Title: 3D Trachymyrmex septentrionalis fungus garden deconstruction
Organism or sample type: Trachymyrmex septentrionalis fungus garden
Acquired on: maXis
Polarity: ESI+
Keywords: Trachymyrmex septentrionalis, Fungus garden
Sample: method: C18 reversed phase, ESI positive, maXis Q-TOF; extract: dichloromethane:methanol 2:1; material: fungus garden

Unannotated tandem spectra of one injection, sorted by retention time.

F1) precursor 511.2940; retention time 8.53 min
511.2921:100 508.5791:51 509.5829:34 356.3878:2 256.3015:2

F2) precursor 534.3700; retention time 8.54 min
377.1864:100 321.1245:42 433.2498:40 378.1896:24 265.0616:13 489.3107:11 284.3303:10 434.2523:8 322.1269:7

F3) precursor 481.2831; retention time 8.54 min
481.2823:100 256.2981:15 284.3314:7 328.3606:6 228.2746:4 257.3059:4 382.3741:4 336.3583:3 310.3426:3 340.3855:3 478.5345:3 466.4930:3 111.1193:3 329.3553:3 124.0856:3 285.3411:3 392.4201:3 160.0989:3

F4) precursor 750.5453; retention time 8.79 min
750.5453:100 496.3161:1 320.2540:1

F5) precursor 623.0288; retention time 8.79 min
540.0045:100 623.0306:96 477.9867:39 558.0149:33 475.9936:22 393.9693:22 455.9853:21 415.9708:17 413.9766:14 331.9538:12 541.0102:10 620.7056:10 351.9583:8 289.9422:8 457.9818:6 329.9590:5 373.9633:5 559.0172:4

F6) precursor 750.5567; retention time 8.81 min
750.5494:100 496.3191:1 497.3299:1

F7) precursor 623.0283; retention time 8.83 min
623.0350:100 540.0084:93 477.9916:34 558.0187:31 475.9940:21 393.9723:20 455.9905:18 620.7090:14 413.9780:13 415.9752:11 541.0099:11 331.9556:10 351.9599:8 457.9834:5 289.9407:5 287.9502:5 291.9424:5 395.9678:4

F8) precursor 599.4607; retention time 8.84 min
599.4667:100 319.2249:42 320.2294:13 124.0901:4 597.5087:3

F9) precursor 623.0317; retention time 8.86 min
623.0337:100 540.0046:96 477.9894:37 558.0167:28 475.9938:18 393.9699:17 455.9887:15 415.9718:13 620.7038:13 413.9760:13 331.9530:12 289.9432:11 541.0100:10 351.9604:8 395.9655:5 391.9724:4 457.9879:4 478.9883:4

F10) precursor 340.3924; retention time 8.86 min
340.3908:100 338.3409:10 102.0933:7 116.1085:4 130.1211:2 128.1087:2 149.1338:2 200.2017:2 172.1723:2 158.1575:2 214.2196:2 228.2297:2 186.1873:2 270.2779:1 242.2455:1 100.0772:1 114.0941:1 170.1884:1

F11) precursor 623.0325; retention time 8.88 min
623.0300:100 540.0052:98 477.9878:36 558.0153:33 455.9866:20 393.9702:19 475.9911:18 413.9738:14 541.0071:13 415.9701:13 620.7032:13 351.9596:11 331.9520:8 457.9838:5 416.9568:5 290.9272:5 289.9450:4 373.9640:4

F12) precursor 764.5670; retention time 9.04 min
764.5615:100 334.2699:2 184.0730:1 761.5249:1 584.4791:1 264.2451:1 291.1991:1 377.3317:1 247.1277:1 597.4450:1

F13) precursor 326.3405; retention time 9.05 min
326.3391:100 282.3140:23 283.3218:8 308.3280:3 96.0900:2 324.3300:2

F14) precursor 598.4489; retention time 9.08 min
598.4501:100 317.2083:78 595.6840:24 318.2043:18 321.2405:15 429.3323:12 594.6878:10 595.4712:7 430.3301:7 133.0989:6 427.3173:6 596.5085:6 319.2244:5 341.2086:5 303.2272:4 595.3482:4 322.2382:4 428.3196:4

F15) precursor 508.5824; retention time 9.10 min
508.5790:100 356.3862:12 284.3296:3 357.3898:2 256.2982:2 338.3696:1 506.5577:1 285.3357:1

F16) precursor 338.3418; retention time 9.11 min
338.3402:100 320.3368:3 256.2639:3 96.0834:3 336.3475:3 205.1922:3 107.0862:2 149.1322:2 124.1130:2 321.3288:2 135.1223:2 186.1873:2 261.2636:2 252.2677:1 320.2506:1 159.1186:1 123.1179:1 195.1752:1

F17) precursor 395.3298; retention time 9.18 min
395.3257:100 197.1274:24 183.1192:23 211.1417:22 251.1742:21 254.1949:21 145.1008:20 159.1183:19 225.1599:19 173.0961:17 271.2429:16 195.1117:16 268.1763:15 229.1592:14 352.3540:13 125.0654:13 227.1421:13 238.1702:12

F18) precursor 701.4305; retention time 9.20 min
701.4290:100 698.5201:1 282.2735:1 375.3040:1 277.2210:1 184.0771:1 195.1052:1 684.4196:1 699.5385:1 111.1206:1 233.1538:1 108.0833:1 697.5156:1 259.1739:1 313.2813:1 235.1584:1 107.0902:1 124.0878:1

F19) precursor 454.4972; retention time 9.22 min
300.3247:100 301.3274:22 452.5179:22 187.0383:6 282.3126:6

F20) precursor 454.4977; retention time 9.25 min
300.3250:100 452.5176:19 301.3296:15 282.3157:6

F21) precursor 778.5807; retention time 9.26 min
778.5767:100 219.1739:1 184.0717:1 598.5126:1 496.3216:1

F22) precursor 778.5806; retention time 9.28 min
778.5802:100 219.1760:2 496.3268:1 707.6353:1 184.0749:1 760.5553:1 348.2845:1 706.6292:1

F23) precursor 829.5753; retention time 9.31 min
755.5016:100 756.5020:49 829.5774:27 716.4378:22 757.5101:21 717.4510:17 754.4938:16 687.4411:13 773.5074:12 774.5209:11 715.4332:10 688.4381:7 727.4950:7 718.4569:7 812.5732:7 243.1351:7 726.5008:7 811.5803:5

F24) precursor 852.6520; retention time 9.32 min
529.3657:100 473.3052:46 530.3677:39 219.1708:37 323.2036:30 509.2667:28 474.3065:20 569.4243:18 343.1653:13 531.3743:12 267.1417:11 324.2025:10 399.2267:10 570.4391:10 455.2952:9 510.2722:9 163.1108:9 566.3339:8

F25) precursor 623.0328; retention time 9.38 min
540.0052:100 623.0280:98 477.9886:43 558.0142:35 475.9939:25 393.9709:22 620.7030:21 455.9851:19 415.9706:15 541.0077:12 413.9745:12 300.3234:9 289.9444:8 331.9486:7 291.9417:7 478.9922:6 351.9574:6 373.9700:5

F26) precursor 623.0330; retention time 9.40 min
540.0091:100 623.0345:100 477.9908:40 558.0177:33 475.9924:25 393.9709:24 620.7070:20 455.9864:20 415.9722:18 413.9773:15 541.0131:15 331.9539:11 351.9595:9 353.9570:8 290.9289:8 343.2217:8 349.9682:8 478.9923:7

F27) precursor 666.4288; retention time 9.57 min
495.2705:100 551.3362:54 629.3816:43 439.2074:39 496.2785:26 552.3398:20 607.3939:18 383.1440:11 440.2125:10 497.2850:8 608.4060:8 664.7590:6 629.3023:5

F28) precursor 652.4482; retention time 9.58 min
495.2657:100 551.3246:56 439.2011:52 496.2695:44 607.3900:26 552.3343:18 497.2745:13 649.7327:11 440.1975:10 584.4841:9 383.1517:9 608.3837:8 551.2620:7 648.7452:7 632.6711:7 549.9688:7 138.0624:7 196.1787:6

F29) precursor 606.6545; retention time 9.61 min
606.6598:100 604.6404:10 439.2032:8 495.2822:8 604.5378:6 352.3976:6 324.3400:6 284.3338:6 267.2661:6 125.0232:6 340.3918:6 299.2903:5 296.3448:5 193.1527:5 326.2174:5 276.2375:4 578.4838:4 354.3862:4

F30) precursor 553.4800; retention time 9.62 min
553.4811:100 550.5954:19 551.5969:14 296.3298:14 356.3873:10 267.2692:7 297.3369:4 534.5952:3 385.2888:3 550.5400:3 511.4018:3 300.3260:2 240.2700:2 272.2965:2 299.0629:2 412.4007:2 535.6115:2 551.5496:2
